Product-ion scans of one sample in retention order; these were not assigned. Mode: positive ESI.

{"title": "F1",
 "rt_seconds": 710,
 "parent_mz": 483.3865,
 "ions": [[103.081, 12], [139.076, 11], [149.144, 12], [167.142, 10], [169.085, 10], [173.000, 11], [173.019, 9], [177.126, 10], [189.010, 9], [190.983, 12], [191.106, 11], [197.194, 10], [199.119, 10], [201.169, 10], [218.931, 10], [257.223, 11], [273.114, 10], [294.178, 15], [309.259, 10], [321.005, 12], [333.311, 10], [339.912, 9], [383.307, 12], [383.776, 9], [399.331, 10], [467.201, 10], [481.374, 53], [483.387, 100]]}

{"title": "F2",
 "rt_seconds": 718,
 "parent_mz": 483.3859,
 "ions": [[113.005, 6], [119.082, 6], [159.112, 6], [165.097, 6], [166.092, 9], [173.130, 6], [188.076, 7], [223.169, 6], [241.036, 6], [247.238, 6], [276.105, 6], [300.968, 6], [302.303, 6], [321.212, 7], [324.701, 6], [338.290, 7], [354.208, 6], [357.106, 6], [373.149, 7], [389.267, 6], [422.170, 6], [453.373, 16], [454.022, 7], [454.377, 12], [475.200, 6], [480.357, 7], [481.369, 14], [483.386, 100]]}

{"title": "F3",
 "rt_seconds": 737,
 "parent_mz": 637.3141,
 "ions": [[141.074, 3], [147.118, 12], [163.016, 3], [189.163, 3], [190.165, 3], [239.050, 10], [244.073, 3], [260.993, 3], [268.115, 3], [295.114, 5], [296.116, 3], [327.232, 12], [328.232, 5], [335.262, 11], [337.028, 49], [338.030, 8], [393.091, 45], [394.091, 4], [395.103, 3], [469.118, 7], [525.185, 42], [526.187, 12], [527.189, 4], [581.251, 100], [582.256, 33], [583.256, 8], [635.448, 3], [637.315, 28]]}

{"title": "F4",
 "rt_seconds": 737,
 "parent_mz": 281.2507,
 "ions": [[91.058, 15], [99.042, 14], [99.934, 15], [107.095, 23], [112.036, 16], [113.001, 17], [134.099, 100], [135.098, 20], [141.068, 19], [148.969, 16], [149.025, 88], [149.135, 22], [150.027, 24], [159.067, 17], [161.107, 14], [166.097, 15], [169.013, 14], [170.119, 15], [171.098, 17], [174.909, 15], [195.078, 15], [201.034, 14], [205.198, 16], [207.210, 18], [209.143, 16], [210.133, 37], [211.138, 26], [240.274, 16]]}

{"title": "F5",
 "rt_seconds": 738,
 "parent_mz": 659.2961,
 "ions": [[150.139, 12], [157.036, 12], [163.157, 12], [217.053, 11], [249.183, 12], [252.836, 12], [261.137, 12], [269.020, 13], [273.196, 11], [300.967, 11], [301.140, 18], [319.070, 12], [320.076, 15], [335.258, 79], [335.328, 13], [336.265, 16], [345.897, 12], [349.234, 11], [351.323, 14], [367.085, 12], [391.164, 12], [441.126, 14], [503.301, 11], [525.207, 13], [557.041, 11], [568.285, 12], [653.203, 12], [659.294, 100]]}

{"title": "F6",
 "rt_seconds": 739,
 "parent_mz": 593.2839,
 "ions": [[107.088, 2], [165.092, 2], [301.188, 2], [304.174, 2], [327.238, 2], [335.272, 2], [336.260, 2], [344.178, 2], [422.056, 2], [446.214, 2], [459.231, 4], [460.225, 4], [461.234, 5], [470.288, 3], [473.242, 2], [492.263, 2], [505.232, 5], [533.193, 2], [533.261, 23], [534.265, 12], [535.276, 5], [536.284, 2], [549.258, 2], [564.244, 2], [565.284, 3], [566.284, 2], [567.261, 2], [593.281, 100]]}

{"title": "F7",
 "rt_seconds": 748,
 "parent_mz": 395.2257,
 "ions": [[116.976, 35], [118.970, 20], [131.002, 30], [132.997, 20], [156.980, 34], [157.018, 27], [158.996, 42], [167.035, 30], [170.997, 50], [173.012, 66], [174.993, 100], [175.997, 25], [176.986, 36], [177.008, 23], [181.056, 21], [184.988, 47], [185.011, 59], [187.027, 21], [189.007, 73], [191.003, 32], [195.071, 30], [199.003, 38], [203.023, 21], [209.084, 24], [272.131, 25], [313.170, 49], [315.168, 21], [349.194, 28]]}

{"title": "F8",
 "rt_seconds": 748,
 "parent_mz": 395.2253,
 "ions": [[98.975, 20], [115.965, 21], [116.978, 33], [126.969, 29], [140.994, 20], [145.022, 21], [152.998, 25], [158.997, 43], [160.988, 32], [167.039, 26], [170.996, 91], [172.002, 24], [173.011, 41], [174.991, 100], [176.986, 48], [181.055, 21], [184.986, 52], [185.009, 57], [186.985, 21], [187.008, 28], [189.008, 61], [191.003, 34], [191.023, 20], [199.003, 36], [199.030, 46], [209.085, 20], [313.170, 42], [331.180, 29]]}

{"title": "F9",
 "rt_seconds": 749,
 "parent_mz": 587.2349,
 "ions": [[91.054, 12], [109.105, 13], [119.090, 13], [133.100, 12], [144.094, 13], [159.122, 13], [164.075, 11], [185.133, 11], [193.001, 11], [209.192, 13], [221.068, 13], [292.224, 11], [301.249, 12], [363.164, 13], [371.197, 13], [392.197, 13], [442.683, 11], [447.254, 16], [454.213, 12], [483.224, 12], [484.189, 13], [513.227, 15], [527.211, 14], [528.219, 14], [529.235, 21], [543.243, 18], [544.248, 12], [587.238, 100]]}

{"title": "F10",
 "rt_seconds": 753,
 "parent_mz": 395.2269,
 "ions": [[116.972, 44], [126.968, 28], [131.001, 34], [140.001, 28], [145.018, 31], [152.996, 27], [153.020, 28], [158.996, 69], [170.997, 69], [171.037, 30], [173.010, 78], [174.993, 85], [176.993, 36], [181.013, 27], [181.053, 46], [184.987, 41], [185.011, 36], [186.984, 27], [187.001, 28], [187.028, 33], [189.006, 100], [195.072, 30], [199.003, 49], [203.025, 46], [241.070, 33], [272.132, 33], [313.171, 41], [331.179, 31]]}

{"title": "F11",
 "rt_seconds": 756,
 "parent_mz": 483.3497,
 "ions": [[123.870, 11], [136.084, 11], [154.085, 13], [157.013, 10], [158.964, 10], [161.058, 11], [165.133, 11], [167.152, 10], [169.041, 11], [175.142, 10], [191.117, 11], [200.062, 12], [201.116, 12], [203.074, 11], [206.015, 11], [306.955, 12], [319.130, 11], [320.979, 11], [324.138, 10], [369.273, 10], [412.158, 11], [429.113, 14], [435.332, 10], [437.134, 10], [441.381, 11], [463.182, 10], [481.366, 100], [483.351, 88]]}

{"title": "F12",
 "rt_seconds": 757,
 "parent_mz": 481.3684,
 "ions": [[101.074, 5], [163.078, 5], [165.089, 5], [170.076, 5], [181.933, 5], [191.004, 5], [191.111, 5], [201.132, 5], [216.891, 5], [231.062, 6], [232.172, 5], [237.120, 5], [245.923, 5], [255.116, 6], [256.098, 5], [282.245, 6], [309.922, 5], [316.840, 5], [343.070, 6], [371.181, 5], [379.208, 5], [394.222, 5], [397.120, 5], [398.119, 5], [462.134, 5], [479.315, 11], [479.358, 6], [481.367, 100]]}

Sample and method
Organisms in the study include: Homo sapiens, Rattus norvegicus
Acquired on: maXis
Preparation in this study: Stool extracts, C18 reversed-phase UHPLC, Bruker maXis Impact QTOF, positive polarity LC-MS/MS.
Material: stool
Method: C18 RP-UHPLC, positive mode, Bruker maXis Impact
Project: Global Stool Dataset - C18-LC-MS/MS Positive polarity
